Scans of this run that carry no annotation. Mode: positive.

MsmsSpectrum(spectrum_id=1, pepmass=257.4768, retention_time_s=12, peaks=[(158.9274, 100), (176.9377, 77), (194.9487, 53), (84.9589, 34), (250.9376, 20), (130.9323, 17), (140.9160, 15), (110.0708, 13), (222.9436, 12), (186.9229, 11), (232.9262, 10), (234.9596, 9), (204.9320, 9), (214.9179, 7), (231.1240, 7), (212.9590, 6), (102.9706, 6), (84.0798, 5), (162.9207, 5), (216.9494, 5), (112.9203, 4), (148.9420, 4), (198.9397, 4), (180.9332, 3), (160.9278, 3), (206.9670, 3), (178.9714, 2), (120.9818, 2)])

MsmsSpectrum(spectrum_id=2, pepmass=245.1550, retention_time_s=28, peaks=[(129.1012, 100), (84.0798, 43), (72.0804, 13), (110.0694, 8), (216.1344, 7), (229.1536, 5), (130.0863, 5), (170.0587, 4), (147.1127, 4), (120.0784, 4), (70.0650, 4), (126.0901, 3), (103.0537, 3), (118.9415, 3), (84.0437, 3), (184.0996, 3), (127.0458, 3)])

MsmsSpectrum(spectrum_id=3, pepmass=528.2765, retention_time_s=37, peaks=[(500.2821, 100), (528.2756, 74), (241.1282, 45), (501.2853, 26), (371.2393, 24), (269.1239, 22), (286.1530, 21), (398.2455, 14), (483.2556, 14), (157.1066, 9), (354.2133, 9), (199.1068, 8), (270.1309, 8), (215.1399, 8), (227.1095, 7), (258.1559, 7), (511.2470, 7), (243.1307, 7), (372.2519, 6), (140.0792, 6), (242.1326, 6), (357.1422, 6), (399.2326, 6), (287.1541, 5), (102.0567, 5), (226.1192, 5), (484.2714, 5), (207.1239, 4)])

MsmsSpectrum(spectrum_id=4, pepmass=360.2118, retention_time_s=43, peaks=[(86.0955, 100), (185.1634, 75), (148.0594, 49), (247.1275, 29), (72.0798, 21), (130.0488, 15), (261.1428, 9), (186.1668, 7), (213.1592, 6), (102.0562, 5), (87.0974, 5), (183.1146, 4), (138.0911, 4), (84.0446, 3), (201.1250, 3), (129.0993, 3), (110.0713, 2), (70.0645, 2), (149.0635, 2), (112.0871, 2)])

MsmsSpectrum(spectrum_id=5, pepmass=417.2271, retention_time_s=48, peaks=[(136.0750, 100), (129.1010, 32), (169.1324, 17), (119.0476, 13), (147.0433, 11), (137.0774, 10), (181.0954, 10), (197.1282, 9), (91.0530, 9), (240.1331, 9), (239.1470, 9), (286.1745, 8), (84.0433, 7), (84.0798, 6), (86.0955, 5), (239.1119, 5), (101.0692, 4), (367.2039, 4), (211.1172, 4), (240.0984, 4), (128.0794, 4), (129.0640, 4), (116.0696, 4), (414.2688, 4), (189.1235, 3), (268.1710, 3), (292.1280, 3), (257.1236, 3)])

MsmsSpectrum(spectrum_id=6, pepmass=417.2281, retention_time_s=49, peaks=[(136.0747, 100), (129.1014, 29), (169.1332, 18), (239.1496, 12), (119.0480, 11), (240.1330, 11), (197.1273, 10), (137.0774, 10), (181.0960, 9), (147.0434, 9), (286.1755, 9), (91.0532, 7), (84.0798, 6), (84.0436, 6), (86.0954, 5), (199.1809, 5), (129.0665, 5), (70.0651, 4), (254.1481, 4), (211.1201, 4), (146.0911, 4), (240.0974, 4), (101.0699, 3), (167.0798, 3), (202.0853, 3), (128.0801, 3), (292.1267, 3), (239.1126, 3)])

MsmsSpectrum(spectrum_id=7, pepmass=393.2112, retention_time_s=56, peaks=[(120.0795, 100), (130.0485, 48), (147.0750, 44), (219.1480, 24), (121.0824, 11), (246.1433, 7), (72.0804, 5), (84.0444, 4), (220.1516, 3), (103.0539, 3), (247.1446, 3), (148.0787, 2), (131.0517, 2), (229.1164, 2), (101.0703, 2), (129.1010, 1)])

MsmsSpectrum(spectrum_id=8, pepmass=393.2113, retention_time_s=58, peaks=[(120.0793, 100), (130.0483, 43), (147.0748, 36), (219.1477, 20), (121.0825, 10), (246.1432, 7), (84.0444, 5), (72.0797, 4), (220.1513, 3), (131.0518, 3), (247.1427, 2), (148.0781, 2), (103.0534, 2), (229.1146, 2), (101.0690, 1)])

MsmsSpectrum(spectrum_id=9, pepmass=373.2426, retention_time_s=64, peaks=[(147.0749, 100), (130.0485, 87), (86.0953, 48), (260.1582, 23), (199.1785, 22), (84.0445, 7), (243.1322, 6), (148.0781, 5), (131.0508, 5), (101.0691, 4), (227.1740, 4), (181.0583, 4), (217.0812, 3), (87.0980, 3), (131.1158, 3), (102.0520, 2), (200.1823, 2), (261.1604, 2), (129.1021, 2), (199.0689, 2), (197.1289, 2), (136.0389, 1), (172.0592, 1), (225.1212, 1), (88.0360, 1), (110.0691, 1)])

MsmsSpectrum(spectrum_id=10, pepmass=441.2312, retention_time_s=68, peaks=[(169.1318, 100), (227.1002, 84), (197.1265, 52), (326.1688, 32), (116.0695, 26), (170.1372, 13), (201.1231, 12), (70.0646, 9), (229.1148, 8), (209.0915, 8), (228.0996, 8), (298.1741, 6), (84.0433, 6), (136.0730, 6), (441.2320, 5), (327.1753, 5), (120.0831, 4), (308.1546, 4), (198.1273, 4), (181.0925, 4), (130.0464, 3), (102.0553, 3), (129.1008, 3), (230.1125, 3), (171.1441, 3)])

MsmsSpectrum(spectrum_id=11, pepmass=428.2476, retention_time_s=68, peaks=[(244.1273, 100), (147.0749, 64), (157.1334, 20), (227.1020, 15), (130.0464, 14), (245.1323, 13), (129.1014, 6), (131.0528, 4), (70.0667, 4), (84.0792, 4), (86.0954, 4), (148.0762, 4)])

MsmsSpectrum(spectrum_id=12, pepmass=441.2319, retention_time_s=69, peaks=[(169.1321, 100), (227.1008, 63), (197.1275, 54), (116.0689, 24), (326.1692, 22), (170.1344, 11), (70.0646, 10), (201.1223, 9), (198.1306, 7), (229.1160, 7), (228.1027, 7), (327.1718, 6), (441.2349, 6), (181.0953, 5), (209.0927, 4), (245.1097, 3), (84.0431, 2), (344.1779, 2), (308.1554, 2), (117.0724, 2), (72.0789, 2), (298.1730, 2), (102.0539, 2), (136.0725, 2), (100.0749, 1), (354.1623, 1), (230.1076, 1)])

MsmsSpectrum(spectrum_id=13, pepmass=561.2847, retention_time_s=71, peaks=[(343.1591, 100), (214.1165, 96), (244.0914, 53), (215.1366, 26), (326.1313, 22), (197.0911, 22), (216.0952, 21), (411.2224, 20), (344.1617, 18), (186.1236, 15), (456.2451, 13), (357.1743, 13), (201.1227, 12), (226.0815, 11), (197.1267, 10), (298.1393, 10), (331.1598, 9), (219.1325, 9), (169.0956, 8), (315.1631, 7), (243.1304, 7), (439.2132, 7), (312.1520, 7), (72.0798, 7), (185.0520, 6), (330.1647, 6), (225.1233, 5), (199.0690, 5)])

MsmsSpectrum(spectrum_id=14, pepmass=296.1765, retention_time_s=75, peaks=[(136.0740, 100), (119.0479, 34), (244.1639, 26), (84.0805, 23), (147.1106, 21), (130.0847, 18), (129.0998, 18), (137.0782, 16), (91.0528, 16), (70.0635, 14), (147.0417, 7), (84.0428, 6), (249.1612, 6), (110.0695, 6), (92.0576, 5)])

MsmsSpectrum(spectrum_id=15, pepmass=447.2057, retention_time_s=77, peaks=[(173.0904, 100), (102.0533, 56), (201.0855, 42), (247.1268, 38), (132.1003, 35), (201.1219, 30), (155.0797, 21), (227.0650, 15), (212.0910, 14), (245.0741, 13), (316.1099, 13), (174.0932, 11), (199.0699, 11), (86.0949, 11), (187.1054, 10), (181.0594, 9), (141.1006, 8), (229.1153, 8), (217.0804, 8), (84.0435, 7), (166.0842, 6), (202.1267, 6), (317.1156, 5), (128.0682, 5), (110.0584, 4), (183.1121, 4), (156.0635, 4), (248.1329, 3)])

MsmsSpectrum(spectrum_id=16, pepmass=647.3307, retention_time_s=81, peaks=[(200.1018, 100), (230.1114, 92), (329.1790, 30), (301.1472, 30), (448.2356, 29), (283.1385, 27), (183.0739, 24), (317.1440, 22), (430.2257, 20), (516.2360, 19), (647.3308, 19), (132.1010, 18), (429.2041, 18), (347.1890, 17), (202.1133, 16), (411.1965, 16), (431.2095, 15), (119.0787, 15), (629.3205, 14), (201.1060, 13), (630.3138, 12), (89.0694, 12), (300.1615, 11), (195.0734, 11), (219.1334, 11), (212.1017, 11), (394.1711, 10), (330.1765, 10)])

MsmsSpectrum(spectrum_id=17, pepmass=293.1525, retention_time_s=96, peaks=[(136.0736, 100), (129.1001, 55), (84.0787, 27), (119.0465, 26), (91.0531, 18), (147.0420, 18), (137.0757, 9), (239.1471, 8), (120.0792, 7), (128.0793, 5), (84.0442, 5), (139.0845, 4), (240.1294, 4), (118.0645, 4), (83.0579, 3), (107.0436, 3), (129.0664, 2), (130.1039, 2), (120.0528, 2), (112.0737, 2), (110.0673, 2), (212.1347, 2)])

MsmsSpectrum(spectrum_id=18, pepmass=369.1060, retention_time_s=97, peaks=[(166.0300, 100), (269.0561, 77), (145.0593, 30), (125.0032, 26), (130.0476, 20), (84.0805, 19), (200.0175, 15), (84.0428, 15), (162.0199, 15), (140.0152, 15), (139.0188, 13), (116.0152, 12), (153.0652, 11), (179.0459, 10), (144.0097, 9), (189.0305, 9), (142.0303, 9), (199.0715, 9), (167.0320, 9), (129.1005, 9), (270.0584, 9), (228.9975, 9), (241.1317, 7), (155.0145, 6), (233.0593, 6), (228.0098, 6), (198.0764, 5), (271.0567, 5)])

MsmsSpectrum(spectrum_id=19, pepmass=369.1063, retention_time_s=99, peaks=[(166.0303, 100), (269.0562, 82), (125.0035, 34), (145.0580, 27), (116.0156, 21), (130.0484, 21), (162.0196, 19), (200.0180, 19), (129.1002, 18), (84.0427, 17), (84.0788, 17), (140.0154, 12), (142.0293, 12), (144.0084, 11), (167.0343, 11), (270.0591, 11), (139.0195, 11), (223.0533, 10), (153.0646, 9), (143.0277, 8), (179.0460, 8), (211.0716, 8), (241.1271, 8), (199.0723, 7), (189.0281, 7), (227.1113, 7), (171.0753, 6), (125.0678, 6)])

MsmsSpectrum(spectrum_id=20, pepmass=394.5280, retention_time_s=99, peaks=[(110.0697, 100), (223.1530, 75), (178.1326, 31), (251.1471, 30), (130.0484, 28), (361.1946, 25), (129.1003, 22), (148.0591, 21), (84.0432, 20), (240.1326, 20), (376.1870, 18), (70.0632, 17), (102.0535, 13), (239.1486, 9), (138.0650, 9), (84.0789, 9), (224.1588, 8), (379.2055, 7), (86.0963, 6), (217.0804, 6), (155.1522, 6), (139.0832, 6), (318.6718, 6), (362.1974, 6), (252.1514, 6), (227.0657, 6), (206.1272, 6), (93.0426, 5)])

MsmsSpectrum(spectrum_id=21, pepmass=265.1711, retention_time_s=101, peaks=[(120.0791, 100), (175.1154, 30), (86.0952, 21), (103.0534, 16), (84.0432, 15), (116.0687, 14), (121.0829, 8), (158.0880, 7), (196.1395, 7), (130.0945, 6), (197.1248, 5), (70.0638, 5), (156.1089, 5), (112.0829, 4), (149.0091, 4), (87.0975, 4), (83.0586, 3)])

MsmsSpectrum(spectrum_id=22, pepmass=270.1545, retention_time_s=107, peaks=[(120.0788, 100), (129.0998, 53), (84.0782, 38), (103.0527, 33), (110.0687, 19), (130.0856, 16), (157.0595, 9), (121.0819, 8), (86.0940, 8), (226.1154, 7), (139.0876, 7), (227.1067, 6), (209.0931, 5), (218.1456, 5), (91.0536, 5), (155.0774, 5), (147.1142, 5), (224.1725, 5), (104.0540, 4)])

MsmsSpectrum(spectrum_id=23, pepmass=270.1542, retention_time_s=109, peaks=[(120.0791, 100), (129.1005, 38), (84.0802, 31), (103.0526, 23), (130.0839, 17), (218.1454, 10), (147.1095, 8), (86.0953, 7), (110.0681, 7), (121.0837, 5)])

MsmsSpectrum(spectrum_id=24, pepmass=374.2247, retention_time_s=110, peaks=[(86.0951, 100), (199.1778, 63), (148.0577, 16), (261.1411, 13), (130.0478, 9), (87.0980, 8), (129.1003, 8), (84.0437, 6), (227.1714, 5), (200.1798, 5), (84.0781, 5), (120.0791, 4), (262.1418, 3), (136.0743, 2), (240.1306, 2), (102.0515, 2), (241.0760, 2), (110.0670, 2), (195.1085, 2), (85.0467, 1), (149.0623, 1), (194.1244, 1)])

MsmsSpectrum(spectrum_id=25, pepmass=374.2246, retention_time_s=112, peaks=[(86.0952, 100), (199.1785, 60), (148.0578, 17), (261.1414, 14), (130.0481, 11), (129.0995, 8), (84.0436, 7), (84.0793, 6), (227.1734, 6), (200.1793, 5), (136.0752, 5), (102.0530, 4), (149.0600, 4), (87.0975, 4), (120.0812, 4), (110.0693, 3), (240.1290, 3), (85.0828, 3)])

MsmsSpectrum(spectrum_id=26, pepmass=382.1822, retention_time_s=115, peaks=[(129.1000, 100), (84.0790, 38), (84.0438, 27), (181.0588, 25), (86.0953, 23), (201.1211, 20), (260.1025, 17), (371.1692, 15), (150.0565, 15), (133.0301, 14), (102.0532, 12), (199.0675, 11), (213.0820, 10), (130.1035, 9), (205.0925, 7), (261.0869, 7), (167.0798, 7), (242.1836, 7), (104.0514, 6), (194.1260, 6), (156.0988, 5), (177.1007, 5), (239.1460, 5), (139.0470, 5), (227.0627, 5), (257.1581, 5), (222.1201, 5), (252.1707, 4)])

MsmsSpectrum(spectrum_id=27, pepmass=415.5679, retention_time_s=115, peaks=[(129.1004, 100), (244.1631, 25), (216.1315, 14), (84.0798, 12), (171.1078, 10), (147.1076, 10), (315.1984, 9), (157.0937, 9), (297.1865, 7), (130.1038, 7), (226.1511, 7), (143.1163, 7), (72.0797, 6), (201.0837, 6), (130.0833, 5), (270.1804, 5), (104.0493, 5), (195.1130, 5), (228.1656, 5), (357.1726, 5), (311.1657, 5), (147.0741, 5), (357.2103, 4), (110.0697, 4), (203.0856, 4), (314.1140, 4), (228.1284, 4), (116.0690, 4)])

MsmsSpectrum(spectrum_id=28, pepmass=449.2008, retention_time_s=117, peaks=[(185.0897, 100), (175.1054, 68), (116.0686, 59), (203.1000, 54), (130.0831, 52), (104.0500, 46), (247.1090, 37), (157.0937, 23), (141.0639, 21), (316.1291, 17), (205.0977, 15), (186.0950, 12), (129.1001, 12), (176.1080, 11), (112.0718, 6), (139.0838, 6), (204.1051, 6), (199.1044, 5), (74.0585, 5), (131.0768, 5), (272.1011, 5), (196.1053, 5), (233.0920, 5), (167.0773, 4), (244.1059, 4), (248.1130, 4), (159.0731, 4), (215.1317, 4)])

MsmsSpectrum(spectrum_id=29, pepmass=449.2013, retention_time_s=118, peaks=[(185.0897, 100), (175.1048, 65), (130.0843, 64), (203.1002, 57), (104.0516, 51), (116.0685, 42), (247.1074, 24), (141.0638, 23), (157.0941, 22), (316.1271, 13), (199.1062, 9), (176.1071, 8), (74.0606, 8), (244.1114, 8), (112.0731, 7), (129.0995, 7), (288.1325, 6), (186.0926, 6), (159.0730, 6), (205.0980, 6), (204.1035, 5), (139.0855, 5), (140.0689, 5), (105.0514, 5), (317.1306, 5), (187.0895, 4), (248.1087, 4), (233.0898, 4)])

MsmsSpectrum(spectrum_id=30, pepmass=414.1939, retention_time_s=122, peaks=[(156.0746, 100), (110.0682, 51), (187.1039, 39), (189.0847, 20), (229.1162, 17), (269.1582, 15), (171.0733, 15), (226.0796, 14), (129.1001, 13), (215.1014, 11), (201.1185, 10), (142.0830, 9), (217.0798, 8), (145.0948, 8), (244.0879, 8), (84.0788, 7), (157.0751, 7), (74.0594, 7), (343.1551, 7), (344.1415, 7), (129.0639, 7), (183.1110, 7), (72.0790, 6), (279.1423, 6), (145.0597, 6), (153.0619, 5), (84.0431, 5), (199.0686, 5)])

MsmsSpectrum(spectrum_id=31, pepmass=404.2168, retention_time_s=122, peaks=[(136.0738, 100), (129.1004, 23), (200.1012, 21), (84.0778, 13), (155.0823, 11), (147.0409, 10), (182.0921, 9), (292.1241, 9), (181.0959, 9), (119.0464, 9), (91.0507, 7), (137.0759, 7), (84.0424, 6), (144.0641, 6), (183.0713, 6), (242.1790, 6), (107.0458, 5)])

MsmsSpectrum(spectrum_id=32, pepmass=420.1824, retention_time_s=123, peaks=[(188.0681, 100), (159.0888, 46), (170.0902, 37), (205.0943, 36), (126.0523, 27), (171.0749, 24), (402.1730, 18), (292.1258, 16), (198.0848, 16), (189.0714, 15), (146.0567, 15), (188.0980, 12), (153.0648, 11), (216.0948, 10), (130.0626, 9), (84.0426, 9), (101.0685, 7), (132.0781, 6), (199.0696, 6), (246.1198, 6), (160.0928, 6), (143.0773, 5), (129.0651, 5), (83.0581, 5), (144.0775, 4), (154.0480, 4), (187.0842, 4), (274.1120, 3)])

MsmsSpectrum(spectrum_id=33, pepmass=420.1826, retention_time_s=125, peaks=[(188.0679, 100), (159.0889, 42), (126.0531, 30), (170.0900, 29), (205.0942, 25), (171.0741, 23), (146.0573, 18), (292.1254, 16), (189.0715, 15), (198.0850, 14), (402.1731, 12), (188.0988, 10), (132.0766, 9), (216.0966, 9), (130.0623, 8), (101.0685, 8), (84.0434, 7), (143.0781, 6), (246.1205, 5), (199.0685, 5), (129.0631, 5), (144.0774, 5), (153.0635, 5), (154.0478, 4), (83.0596, 3), (160.0924, 3), (187.0816, 3), (180.0762, 3)])

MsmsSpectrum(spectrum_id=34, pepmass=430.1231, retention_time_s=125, peaks=[(109.0264, 100), (184.0399, 57), (140.9977, 56), (341.0761, 42), (301.0808, 15), (110.0305, 11), (231.0385, 11), (295.0707, 8), (129.0636, 8), (342.0776, 8), (167.0115, 7), (284.0523, 7), (283.0722, 6), (185.0424, 6), (142.0018, 6), (84.0442, 6), (142.9945, 4), (155.0787, 4), (166.0294, 4), (252.0282, 4), (86.0953, 4), (130.0490, 4), (129.0993, 4), (185.1239, 3), (81.0328, 3), (323.0674, 3), (143.1158, 3), (247.1271, 3)])

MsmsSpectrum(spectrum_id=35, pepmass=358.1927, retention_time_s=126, peaks=[(199.1048, 100), (243.1301, 59), (70.0638, 47), (197.1255, 36), (227.0998, 30), (132.0996, 26), (102.0540, 8), (358.1924, 8), (200.1073, 8), (261.1410, 7), (86.0951, 5), (244.1320, 5), (84.0433, 4), (130.0462, 3), (198.1276, 3), (228.1045, 3), (225.1182, 3), (71.0669, 3), (133.1023, 2), (245.1116, 2), (181.0944, 2), (154.0824, 2), (340.1726, 1), (158.0424, 1), (141.0640, 1), (157.1073, 1), (112.0369, 1)])

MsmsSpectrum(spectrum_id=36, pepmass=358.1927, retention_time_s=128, peaks=[(199.1046, 100), (243.1306, 56), (70.0643, 48), (197.1254, 36), (132.0995, 29), (227.0995, 29), (102.0529, 10), (86.0950, 9), (358.1921, 8), (200.1067, 7), (261.1407, 7), (84.0429, 6), (244.1330, 5), (225.1199, 4), (245.1080, 3), (198.1271, 3), (130.0481, 3), (228.1020, 3), (71.0673, 2), (154.0846, 2), (133.1045, 1), (215.1371, 1), (340.1852, 1), (183.1102, 1), (158.0416, 1), (201.1100, 1)])

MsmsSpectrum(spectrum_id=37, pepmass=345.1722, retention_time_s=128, peaks=[(286.1464, 100), (241.1261, 75), (258.1521, 54), (84.0424, 38), (130.0470, 33), (199.1044, 33), (112.0843, 32), (116.0682, 24), (227.0994, 19), (157.1045, 19), (162.0738, 17), (269.1203, 17), (102.0522, 15), (86.0946, 12), (287.1484, 10), (259.1556, 9), (140.0793, 8), (241.0780, 8), (285.1600, 8), (181.0931, 7), (242.1262, 7), (154.0831, 6), (145.0472, 6), (209.0888, 5), (215.1377, 4), (115.0844, 4), (268.1352, 4), (226.1159, 4)])

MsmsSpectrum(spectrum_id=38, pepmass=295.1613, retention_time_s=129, peaks=[(136.0733, 100), (119.0463, 14), (91.0525, 10), (137.0774, 7), (118.0636, 4), (121.0631, 2), (107.0469, 1), (120.0491, 1)])

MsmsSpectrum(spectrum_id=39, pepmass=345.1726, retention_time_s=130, peaks=[(258.1526, 100), (286.1472, 94), (241.1263, 84), (84.0427, 67), (130.0477, 50), (112.0848, 43), (116.0684, 42), (199.1047, 34), (157.1059, 34), (162.0738, 25), (227.0984, 24), (269.1213, 24), (102.0528, 23), (181.0950, 18), (86.0948, 17), (242.1295, 14), (70.0642, 13), (241.0793, 12), (287.1499, 12), (259.1547, 11), (145.0468, 10), (115.0838, 9), (140.0785, 9), (209.0916, 8), (154.0845, 8), (285.1630, 7), (215.1362, 7), (136.0738, 7)])

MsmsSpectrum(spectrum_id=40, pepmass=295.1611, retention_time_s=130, peaks=[(136.0731, 100), (119.0463, 19), (91.0523, 11), (137.0749, 7), (118.0637, 2), (120.0508, 2), (86.0941, 1), (107.0469, 1), (92.0552, 1)])

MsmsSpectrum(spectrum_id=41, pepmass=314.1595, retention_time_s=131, peaks=[(120.0784, 100), (103.0526, 26), (227.1098, 12), (121.0820, 11), (112.0845, 9), (95.0589, 7), (115.0845, 7), (152.0786, 7), (169.1053, 7), (197.1006, 5), (70.0642, 4), (209.1005, 4), (104.0556, 4), (154.0963, 4), (237.0949, 4), (311.1410, 3), (166.0821, 3), (93.0686, 3), (224.1001, 3), (294.1144, 3), (185.0979, 3), (157.0986, 3), (180.0734, 3), (212.1002, 3), (269.1184, 2), (195.0759, 2), (301.1587, 2), (283.1438, 2)])

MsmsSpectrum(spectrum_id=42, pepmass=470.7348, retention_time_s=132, peaks=[(120.0783, 100), (470.7301, 56), (397.2005, 26), (166.0827, 12), (397.7049, 12), (216.0932, 10), (110.0698, 9), (254.1148, 9), (129.1001, 8), (398.2046, 8), (195.0759, 7), (171.0800, 7), (294.1528, 7), (167.0887, 6), (379.6851, 6), (462.2287, 6), (237.0962, 6), (116.0688, 6), (136.0717, 6), (147.0719, 6), (155.0793, 6), (362.1774, 5), (391.1995, 5), (227.1125, 5)])

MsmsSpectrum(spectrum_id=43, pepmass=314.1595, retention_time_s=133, peaks=[(120.0783, 100), (103.0523, 21), (227.1113, 11), (112.0856, 9), (121.0801, 7), (169.1027, 7), (115.0857, 6), (110.0676, 6), (166.0819, 5), (95.0583, 5), (152.0779, 5), (154.0949, 5), (86.0937, 5), (156.0713, 4), (295.1572, 4), (70.0644, 4), (136.0751, 4), (149.0574, 4), (212.1027, 4), (127.0484, 3), (91.0531, 3), (214.1261, 3), (311.1456, 3), (249.0931, 3), (187.0721, 3), (195.0754, 3), (157.0939, 3), (209.0959, 3)])

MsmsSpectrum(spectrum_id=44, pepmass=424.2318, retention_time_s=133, peaks=[(136.0730, 100), (129.0999, 23), (169.1302, 14), (147.0406, 11), (137.0758, 10), (240.1317, 10), (181.0945, 10), (119.0484, 9), (197.1256, 7), (239.1471, 6), (300.1866, 6), (91.0532, 5), (129.0644, 5), (84.0794, 4), (211.1151, 4), (70.0642, 4), (203.1369, 4), (202.0824, 4), (292.1256, 4), (351.1616, 3), (257.1565, 3), (84.0425, 3), (128.0769, 3), (130.1043, 3), (268.1683, 3), (239.1104, 3), (301.1880, 3), (254.1445, 2)])

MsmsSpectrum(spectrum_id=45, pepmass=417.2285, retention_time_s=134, peaks=[(144.0628, 100), (116.0685, 45), (161.0889, 41), (229.1521, 39), (286.1342, 37), (86.0951, 21), (269.1096, 19), (84.0425, 17), (136.0735, 14), (197.1239, 13), (255.0906, 13), (184.1285, 12), (143.0782, 8), (98.0583, 7), (152.1072, 7), (145.0648, 6), (287.1374, 6), (304.1447, 6), (230.1532, 6), (130.0829, 5), (147.1101, 5), (272.1212, 5), (257.1440, 5), (270.1192, 4), (256.0935, 4), (199.1738, 3), (201.1232, 3), (112.0853, 3)])

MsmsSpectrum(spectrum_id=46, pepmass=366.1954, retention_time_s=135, peaks=[(129.0996, 100), (240.1290, 32), (86.0941, 17), (110.0691, 16), (84.0786, 14), (339.2022, 12), (84.0425, 12), (195.1084, 11), (210.1579, 10), (241.1212, 9), (222.1207, 8), (238.1531, 8), (132.0987, 8), (102.0532, 8), (197.1258, 6), (256.1606, 6), (129.0635, 6), (130.0479, 5), (227.1120, 5), (321.1800, 5), (101.1041, 5), (226.0794, 5), (309.1525, 5), (112.0829, 5), (244.1347, 5), (223.1093, 5), (357.2091, 5), (292.1258, 5)])

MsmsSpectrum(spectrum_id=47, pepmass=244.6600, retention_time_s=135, peaks=[(227.1101, 100), (209.1011, 41), (185.0929, 33), (86.0948, 31), (138.0625, 30), (112.0836, 21), (70.0631, 18), (150.0510, 16), (192.0724, 13), (115.0839, 13), (99.0436, 11), (228.1129, 9), (155.0793, 9), (168.0665, 8), (96.0426, 7), (164.0775, 7), (114.0544, 6), (151.0565, 6), (106.0621, 5), (143.0801, 5), (110.0686, 5), (140.0761, 5), (157.0976, 5), (210.1032, 4), (123.0917, 4), (126.0543, 4), (149.0692, 4), (97.0727, 4)])

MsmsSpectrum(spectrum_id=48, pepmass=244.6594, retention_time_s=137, peaks=[(227.1099, 100), (209.1003, 40), (86.0946, 39), (150.0508, 39), (185.0936, 26), (112.0842, 21), (115.0839, 20), (138.0623, 18), (228.1140, 12), (99.0418, 11), (70.0644, 11), (125.0690, 10), (143.0804, 9), (132.0989, 8), (168.0634, 8), (167.0810, 8), (192.0720, 7), (95.0586, 7), (123.0897, 7), (130.0943, 6), (157.0999, 6), (139.0805, 6), (106.0614, 5)])

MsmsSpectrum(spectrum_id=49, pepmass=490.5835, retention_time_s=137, peaks=[(129.0996, 100), (216.0943, 47), (105.0641, 22), (84.0797, 19), (181.0580, 17), (488.3123, 17), (182.0773, 15), (397.2018, 13), (136.0719, 13), (199.0691, 12), (130.1031, 10), (227.1079, 10), (171.1098, 9), (242.1832, 8), (303.1265, 8), (228.1682, 7), (165.0503, 7), (101.0685, 7), (269.1083, 7), (84.0417, 7), (188.1023, 6), (126.0522, 5), (197.1255, 5), (285.1152, 5), (86.0952, 5), (223.1012, 5), (244.1253, 5), (183.1110, 5)])

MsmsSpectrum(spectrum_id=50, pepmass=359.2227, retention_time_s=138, peaks=[(183.1098, 100), (182.1251, 83), (138.0882, 45), (200.1361, 41), (155.1151, 25), (84.0426, 20), (184.1099, 15), (110.0697, 14), (210.1206, 13), (132.1003, 10), (129.0980, 8), (139.0922, 8), (228.1288, 7), (86.0925, 7), (341.2121, 7), (101.0690, 7), (120.0769, 6), (83.0591, 6), (72.0793, 5), (129.0621, 5), (211.1001, 4), (136.0720, 4), (201.1369, 3), (231.1658, 3), (84.0783, 3), (159.1108, 3), (130.0855, 3), (119.0468, 3)])

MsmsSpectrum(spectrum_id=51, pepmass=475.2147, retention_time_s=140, peaks=[(227.0983, 100), (199.1040, 86), (201.1197, 22), (150.0549, 19), (326.1652, 18), (249.1220, 13), (228.1017, 13), (200.1071, 10), (70.0636, 9), (183.1090, 8), (475.2127, 8), (229.1125, 7), (327.1669, 3), (202.1226, 3), (378.1618, 2), (102.0529, 2), (211.1035, 2), (133.0280, 2), (151.0580, 2), (72.0794, 2), (298.1723, 2), (360.1527, 2), (104.0503, 2), (250.1248, 2), (130.0482, 2), (156.0994, 1), (344.1739, 1), (457.2046, 1)])

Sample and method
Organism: Mus musculus
MS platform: impact
Study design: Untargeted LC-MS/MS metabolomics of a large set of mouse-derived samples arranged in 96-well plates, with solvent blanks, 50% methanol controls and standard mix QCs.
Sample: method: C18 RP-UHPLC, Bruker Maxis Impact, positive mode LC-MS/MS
